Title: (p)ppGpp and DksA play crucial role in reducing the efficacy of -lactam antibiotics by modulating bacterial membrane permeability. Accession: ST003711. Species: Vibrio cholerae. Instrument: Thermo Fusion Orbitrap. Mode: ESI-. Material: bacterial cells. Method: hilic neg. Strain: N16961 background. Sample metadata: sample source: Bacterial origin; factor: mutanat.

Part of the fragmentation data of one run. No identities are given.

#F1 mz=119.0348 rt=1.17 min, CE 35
59.0135 999

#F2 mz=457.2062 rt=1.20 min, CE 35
59.0134 695
61.9878 999
113.1139 354
129.0552 519
227.2002 423
330.7421 417
338.2045 344
377.4577 427

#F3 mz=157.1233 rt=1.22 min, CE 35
59.0135 999

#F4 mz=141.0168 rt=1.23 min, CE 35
59.0135 999

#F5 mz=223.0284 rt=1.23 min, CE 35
59.0134 999
149.9815 457
149.9899 801
150.0063 899
223.0276 785

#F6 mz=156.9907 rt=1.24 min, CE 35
59.0135 999

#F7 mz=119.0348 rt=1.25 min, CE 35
59.0135 999

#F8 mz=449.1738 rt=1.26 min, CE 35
61.9879 999
62.9174 540
64.0250 643
74.0813 551
100.8726 595
108.9014 724
149.1278 563

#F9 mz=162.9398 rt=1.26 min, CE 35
50.9626 25
61.9880 999
68.9165 23
69.0930 26
75.9165 23
91.0545 27
119.0862 43

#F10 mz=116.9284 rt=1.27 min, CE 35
56.9816 47
59.0133 204
99.9254 999
116.9281 738

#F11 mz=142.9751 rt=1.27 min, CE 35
59.0135 999

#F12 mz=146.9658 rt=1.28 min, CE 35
61.9880 999
64.9091 41
99.0086 234
99.9216 47

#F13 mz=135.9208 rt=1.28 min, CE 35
53.0652 70
61.9881 999
70.0680 66
71.9660 67
74.9317 70
99.9255 78
108.0450 108

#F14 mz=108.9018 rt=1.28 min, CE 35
57.6988 999
60.9218 819
64.4764 887
65.7974 835
88.1707 896
88.3897 912
95.2015 794
102.4327 877
103.4281 850

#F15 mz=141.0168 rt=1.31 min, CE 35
59.0135 999
78.9186 42

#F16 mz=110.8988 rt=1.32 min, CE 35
75.2442 950
77.8236 999

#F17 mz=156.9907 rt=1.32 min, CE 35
59.0135 999

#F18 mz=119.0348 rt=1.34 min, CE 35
59.0135 999

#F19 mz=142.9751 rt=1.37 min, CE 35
59.0135 999
80.9164 101

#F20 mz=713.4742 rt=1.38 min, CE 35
92.0123 10
108.9013 11
149.9809 12
150.0028 10
159.8292 9
253.2167 62
281.2475 22
315.7903 9
481.1984 9
520.6372 10
543.4791 10
581.1547 9
677.4955 47
713.4728 999

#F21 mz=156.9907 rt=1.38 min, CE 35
59.0135 999

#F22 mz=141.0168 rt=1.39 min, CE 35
59.0135 999
78.9186 61

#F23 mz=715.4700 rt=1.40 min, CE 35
82.0649 29
192.8562 30
253.2171 422
254.2203 206
281.2483 167
282.2510 87
299.8781 29
378.1584 31
715.4699 999

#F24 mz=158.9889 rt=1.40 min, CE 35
59.0135 999
60.0167 37
61.0177 68
116.9277 22

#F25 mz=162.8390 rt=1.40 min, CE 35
61.9879 236
70.0859 112
77.9108 106
99.9519 127
142.9474 131
162.8385 999

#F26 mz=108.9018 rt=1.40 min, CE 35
55.8532 843
67.7614 999
76.3064 818

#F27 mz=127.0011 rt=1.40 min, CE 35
55.0185 181
59.0135 999
68.9551 67
83.0499 571

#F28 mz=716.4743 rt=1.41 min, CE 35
92.9275 97
108.9014 127
110.8981 117
149.9874 98
253.2163 254
254.2204 160
282.2514 113
288.8993 110
296.1284 86
344.2127 91
346.6834 96
439.0333 92
571.7566 91
716.4741 999

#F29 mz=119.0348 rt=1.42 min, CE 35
59.0135 999

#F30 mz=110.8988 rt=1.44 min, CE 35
58.3337 999
83.2664 961
